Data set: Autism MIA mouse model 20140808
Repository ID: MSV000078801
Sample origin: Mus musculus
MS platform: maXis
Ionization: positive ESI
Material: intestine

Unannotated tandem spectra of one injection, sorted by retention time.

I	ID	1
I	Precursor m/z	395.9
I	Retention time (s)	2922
m/e	RelativeIntensity
354.9	100
336.9	51
363.4	42
329.9	41
354.9	37
301.5	36
372.9	36
328.9	35
353.9	35
366.9	35
367.0	35
288.9	33
337.4	33
252.9	32
363.4	32
377.9	32
325.6	31
335.4	31

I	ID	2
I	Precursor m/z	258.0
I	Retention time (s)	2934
m/e	RelativeIntensity
234.9	100
173.9	45
214.9	45
216.9	40
201.9	35
186.4	35
232.9	35
231.5	33
187.3	32
235.0	31
135.6	28
182.9	28
175.9	27
217.9	27
54.9	26
143.7	26
223.7	26
246.9	26

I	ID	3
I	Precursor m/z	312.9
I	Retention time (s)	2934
m/e	RelativeIntensity
276.9	100
294.9	69
312.9	48
272.4	45
277.9	32
258.9	32
269.9	28
206.9	26
236.0	26
292.0	26
313.0	25
117.5	24
300.9	24
257.9	23
280.4	23
295.0	23
261.9	22
263.9	22

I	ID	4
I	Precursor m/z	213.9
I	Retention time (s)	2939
m/e	RelativeIntensity
126.0	100
211.0	58
117.5	56
200.9	56
182.9	53
98.0	52
203.0	52
180.5	50
90.0	50
175.0	50
180.9	50
164.0	49
175.0	49
196.5	49
198.0	49
129.0	48
134.0	48
136.9	48

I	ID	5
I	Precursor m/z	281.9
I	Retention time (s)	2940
m/e	RelativeIntensity
269.9	100
256.4	84
229.9	58
253.9	54
140.1	54
261.4	53
225.4	52
257.4	52
260.9	52
150.8	51
233.6	50
99.8	49
254.0	49
235.4	48
174.9	47
177.9	47
234.4	46
253.4	46

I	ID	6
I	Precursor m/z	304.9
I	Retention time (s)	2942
m/e	RelativeIntensity
263.9	100
263.9	71
245.9	68
281.9	65
209.9	54
232.9	51
278.9	51
190.0	50
265.0	49
262.4	48
270.9	48
273.9	48
256.9	47
291.0	47
171.0	46
243.9	46
121.5	46
265.0	45

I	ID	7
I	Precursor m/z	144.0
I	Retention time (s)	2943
m/e	RelativeIntensity
134.0	100
89.0	45
107.0	42
128.0	42
122.0	41
132.0	40
101.9	38
47.2	35
125.0	35
104.0	34
104.0	32
129.0	31
122.0	30
116.5	29
116.9	24
135.0	20
92.9	18
127.5	13

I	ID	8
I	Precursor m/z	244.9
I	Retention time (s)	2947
m/e	RelativeIntensity
239.9	100
208.9	74
241.4	62
191.9	57
223.9	54
228.0	52
238.0	52
225.9	50
210.0	48
210.9	47
206.4	46
224.4	46
180.8	46
191.6	46
194.9	44
222.6	44
222.9	43
225.9	43

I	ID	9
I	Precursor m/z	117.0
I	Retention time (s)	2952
m/e	RelativeIntensity
102.0	100
116.9	80
111.0	78
104.6	61
117.0	61
53.5	12

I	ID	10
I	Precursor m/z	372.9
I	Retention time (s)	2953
m/e	RelativeIntensity
354.9	100
372.9	89
360.9	49
326.9	48
362.4	45
330.4	43
328.9	41
331.6	39
336.9	38
221.6	37
344.7	37
350.4	37
356.8	37
277.9	35
318.9	35
320.9	35
180.9	34
280.8	34

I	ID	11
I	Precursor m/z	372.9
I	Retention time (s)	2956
m/e	RelativeIntensity
358.9	100
356.9	71
355.9	64
354.9	62
312.2	55
326.4	53
304.9	52
276.9	51
345.9	50
300.9	48
334.4	42
343.9	42
352.9	42
328.9	41
264.9	40
343.0	40
345.1	40
318.9	39

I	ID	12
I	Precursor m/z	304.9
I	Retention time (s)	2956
m/e	RelativeIntensity
263.9	100
245.9	56
238.9	42
95.1	41
188.6	41
49.4	40
273.4	40
241.0	39
283.9	37
268.9	36
198.0	36
233.9	36
255.4	35
288.9	34
290.9	34
263.6	34
154.2	33
248.9	33

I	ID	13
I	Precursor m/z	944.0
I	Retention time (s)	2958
m/e	RelativeIntensity
944.0	100
757.7	21
790.4	17
848.0	16
943.9	13
781.6	13
941.9	12
744.2	12
770.7	10
944.3	10
806.6	9
895.9	9
601.3	8
923.0	7
818.6	7
848.6	6
919.4	6
928.1	6

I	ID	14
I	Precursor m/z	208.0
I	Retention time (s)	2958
m/e	RelativeIntensity
185.0	100
126.0	76
167.0	52
190.0	51
151.4	49
81.0	42
164.4	41
166.9	39
173.4	39
129.0	39
174.9	39
123.0	38
57.3	36
149.9	36
175.0	36
204.0	36
148.9	36
118.0	35

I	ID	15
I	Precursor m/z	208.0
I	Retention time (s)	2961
m/e	RelativeIntensity
175.0	100
168.6	65
175.1	58
166.9	57
158.0	53
185.0	52
171.9	50
185.0	47
153.0	45
148.9	45
163.9	45
175.5	45
184.0	45
191.9	45
194.0	45
139.0	43
147.0	41
149.9	40

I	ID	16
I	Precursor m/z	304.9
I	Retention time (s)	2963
m/e	RelativeIntensity
263.9	100
237.9	48
286.9	42
288.9	41
228.1	41
281.9	39
274.9	36
277.4	32
157.6	31
304.9	30
146.0	29
234.9	28
270.4	28
227.9	28
268.9	28
263.0	27
254.9	26
108.0	25

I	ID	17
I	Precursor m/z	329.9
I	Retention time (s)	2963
m/e	RelativeIntensity
245.9	100
263.9	68
155.0	38
260.9	36
281.9	34
287.9	32
273.9	31
295.9	30
282.9	29
266.4	29
327.9	29
70.5	28
230.9	26
244.8	26
272.9	25
306.9	25
286.9	24
291.4	23

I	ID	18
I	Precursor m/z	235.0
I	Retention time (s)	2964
m/e	RelativeIntensity
216.9	100
235.0	81
200.9	58
198.9	55
178.9	46
213.4	33
182.9	32
214.5	31
217.9	30
196.0	29
205.5	28
214.9	28
107.0	28
195.4	26
232.0	26
167.0	26
169.0	26
191.9	26

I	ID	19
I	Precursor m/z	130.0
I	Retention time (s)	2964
m/e	RelativeIntensity
97.5	100
106.5	98
115.5	91
89.0	83
108.0	83
126.0	83
97.0	79
130.2	78
46.0	69
125.0	62
89.5	60
116.8	53
130.0	53
108.0	45
100.4	36
113.5	21
117.9	10

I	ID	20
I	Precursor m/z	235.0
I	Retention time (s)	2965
m/e	RelativeIntensity
234.9	100
216.9	99
203.9	74
198.9	66
198.9	66
179.9	49
195.0	48
124.8	47
202.9	47
192.0	45
121.5	44
184.5	44
164.5	43
133.0	42
86.6	41
177.9	41
204.0	41
214.9	41

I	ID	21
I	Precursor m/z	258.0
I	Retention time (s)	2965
m/e	RelativeIntensity
235.0	100
198.9	56
230.9	46
252.9	38
235.9	35
216.9	33
193.6	27
172.2	26
204.5	26
237.3	26
258.1	25
247.0	25
250.4	25
194.9	24
178.9	23
218.9	23
255.0	23
219.9	23

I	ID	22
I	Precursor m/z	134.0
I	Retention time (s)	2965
m/e	RelativeIntensity
134.0	100
116.0	71
112.0	44
116.9	37
118.0	30
75.0	18

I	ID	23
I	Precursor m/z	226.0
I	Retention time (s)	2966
m/e	RelativeIntensity
157.0	100
185.0	89
167.0	68
185.0	54
167.9	49
104.7	40
148.7	38
207.1	38
143.2	36
154.9	35
226.1	35
123.0	33
183.4	33
210.1	33
148.9	32
203.9	32
225.7	32
141.0	31

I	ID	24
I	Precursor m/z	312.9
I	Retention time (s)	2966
m/e	RelativeIntensity
276.9	100
294.9	100
258.9	71
312.9	67
295.9	60
290.9	58
313.0	45
291.9	41
267.6	40
291.6	39
303.4	37
228.9	36
256.9	36
236.9	36
300.9	36
264.4	35
267.6	34
283.9	34

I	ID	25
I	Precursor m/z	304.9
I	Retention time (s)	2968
m/e	RelativeIntensity
263.9	100
286.9	65
227.9	57
281.9	52
230.9	32
242.9	32
224.9	32
264.9	32
225.9	30
245.9	30
247.9	30
270.9	30
291.9	30
268.4	29
269.9	29
260.9	28
239.5	27
293.4	27

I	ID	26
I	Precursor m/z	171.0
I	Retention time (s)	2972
m/e	RelativeIntensity
130.0	100
134.9	51
107.0	37
171.0	37
114.9	35
125.0	33
131.0	32
137.0	31
132.0	31
119.0	29
149.0	27
111.0	25
122.0	25
116.9	24
143.0	24
135.0	23
138.2	22
49.9	19

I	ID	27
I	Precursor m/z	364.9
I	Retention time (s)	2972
m/e	RelativeIntensity
323.9	100
346.9	71
341.9	58
323.9	55
324.9	49
290.9	48
283.8	47
365.1	46
257.1	45
303.1	45
263.9	44
280.9	44
345.0	44
304.9	43
356.4	43
134.9	41
327.3	40
129.9	38

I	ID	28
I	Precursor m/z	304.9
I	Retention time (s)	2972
m/e	RelativeIntensity
263.9	100
245.9	90
237.9	71
177.3	70
281.9	68
255.9	58
258.4	56
201.4	54
265.9	53
205.2	47
264.9	47
283.9	47
272.4	46
304.9	46
225.9	45
290.3	45
262.9	44
219.1	42

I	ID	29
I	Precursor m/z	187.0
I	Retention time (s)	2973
m/e	RelativeIntensity
134.0	100
143.0	99
136.0	70
148.9	55
164.0	50
126.0	46
146.1	46
163.0	46
173.5	44
90.0	43
156.0	42
157.0	42
78.8	41
129.0	41
162.5	41
153.5	40
165.5	40
185.0	40

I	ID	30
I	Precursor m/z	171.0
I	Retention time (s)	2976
m/e	RelativeIntensity
134.9	100
153.0	74
171.0	64
62.8	44
125.0	39
149.0	35
157.0	34
58.2	33
116.9	33
127.0	33
130.0	33
140.9	31
133.0	28
112.0	26
118.9	22
101.6	20
143.2	18
125.2	15

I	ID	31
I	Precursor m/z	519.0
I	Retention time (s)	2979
m/e	RelativeIntensity
498.5	100
507.5	60
425.2	26
510.0	20
519.0	19
511.5	19
467.8	19
499.0	19
312.5	18
498.6	18
504.6	18
508.5	18
386.9	18
484.8	18
487.8	16
493.8	16
451.3	15
438.8	15

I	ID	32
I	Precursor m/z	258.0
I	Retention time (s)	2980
m/e	RelativeIntensity
256.4	100
234.9	48
198.9	43
131.0	35
226.5	32
235.0	32
243.9	32
219.9	31
164.9	30
214.9	30
258.0	30
201.9	28
202.9	28
109.7	27
135.0	27
185.9	27
238.9	27
175.9	26

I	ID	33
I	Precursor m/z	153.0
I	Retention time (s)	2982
m/e	RelativeIntensity
134.9	100
131.5	41
114.0	39
153.0	38
126.0	36
117.9	34
135.0	30
116.9	29
136.9	28
111.0	23
118.9	21
48.4	15

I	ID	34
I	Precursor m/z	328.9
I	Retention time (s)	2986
m/e	RelativeIntensity
263.9	100
245.9	37
245.9	36
296.9	36
314.4	36
168.7	32
305.9	32
276.4	31
227.9	31
269.9	31
237.9	28
265.9	28
274.6	26
248.3	25
256.4	25
304.9	25
264.9	24
100.0	23

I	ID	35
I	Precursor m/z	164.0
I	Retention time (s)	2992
m/e	RelativeIntensity
134.0	100
125.0	71
98.0	40
134.5	40
143.0	40
146.0	38
137.0	36
107.0	34
116.0	34
155.0	33
153.0	32
80.6	29
135.0	28
147.0	27
134.9	18
63.2	13

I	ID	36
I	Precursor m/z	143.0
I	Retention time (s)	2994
m/e	RelativeIntensity
134.0	100
116.0	49
131.5	25
141.1	21
125.1	20
134.5	20
143.0	19
110.0	19
125.0	17
98.0	14
107.0	14
115.0	10
134.9	10
142.7	10
136.0	8
117.8	6
130.0	6

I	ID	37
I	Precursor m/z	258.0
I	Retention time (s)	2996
m/e	RelativeIntensity
253.0	100
234.9	99
198.9	72
216.9	70
258.0	58
206.9	48
228.9	43
132.0	41
218.8	41
218.9	41
231.9	41
232.0	40
238.4	40
169.8	39
237.9	38
236.9	35
247.9	35
152.5	35

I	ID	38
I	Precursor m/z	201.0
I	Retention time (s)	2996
m/e	RelativeIntensity
201.0	100
199.0	57
159.0	53
155.0	44
85.3	41
188.1	41
132.9	40
139.0	39
151.0	39
129.0	38
176.0	38
161.0	37
100.2	36
182.0	35
177.0	35
177.0	35
116.0	34
185.9	34

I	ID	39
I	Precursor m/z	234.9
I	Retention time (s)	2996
m/e	RelativeIntensity
234.9	100
209.9	84
98.0	53
157.0	53
191.1	52
160.9	51
201.9	51
217.9	51
165.9	49
156.9	47
178.9	47
197.0	46
202.9	46
216.9	46
217.0	46
180.1	43
201.0	43
201.9	43

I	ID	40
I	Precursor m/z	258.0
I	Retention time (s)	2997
m/e	RelativeIntensity
234.9	100
235.9	73
258.0	54
241.1	48
177.2	46
173.0	43
253.0	43
197.9	42
255.0	39
210.5	37
225.5	37
228.9	37
176.9	35
193.9	35
250.8	35
185.9	34
171.1	33
193.0	33

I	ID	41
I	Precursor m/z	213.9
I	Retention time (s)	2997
m/e	RelativeIntensity
134.0	100
173.0	79
175.0	50
78.5	47
134.5	46
126.0	45
175.9	44
116.0	43
137.4	43
157.0	43
143.0	41
209.9	39
155.5	37
173.5	36
155.0	36
164.0	33
128.9	33
125.0	31

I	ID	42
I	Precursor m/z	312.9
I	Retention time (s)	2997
m/e	RelativeIntensity
294.9	100
233.9	48
261.4	46
262.4	45
291.9	42
260.9	40
272.3	40
234.2	38
250.9	38
214.9	38
253.0	38
277.9	38
239.9	37
296.9	37
258.9	35
308.9	34
260.5	32
286.9	32

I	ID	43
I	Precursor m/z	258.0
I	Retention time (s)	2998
m/e	RelativeIntensity
234.9	100
252.9	92
216.9	90
217.9	62
232.9	60
258.0	52
248.9	50
236.9	48
236.0	44
162.6	42
239.6	41
52.9	40
179.9	40
201.9	40
163.9	39
198.9	38
122.5	35
214.6	35
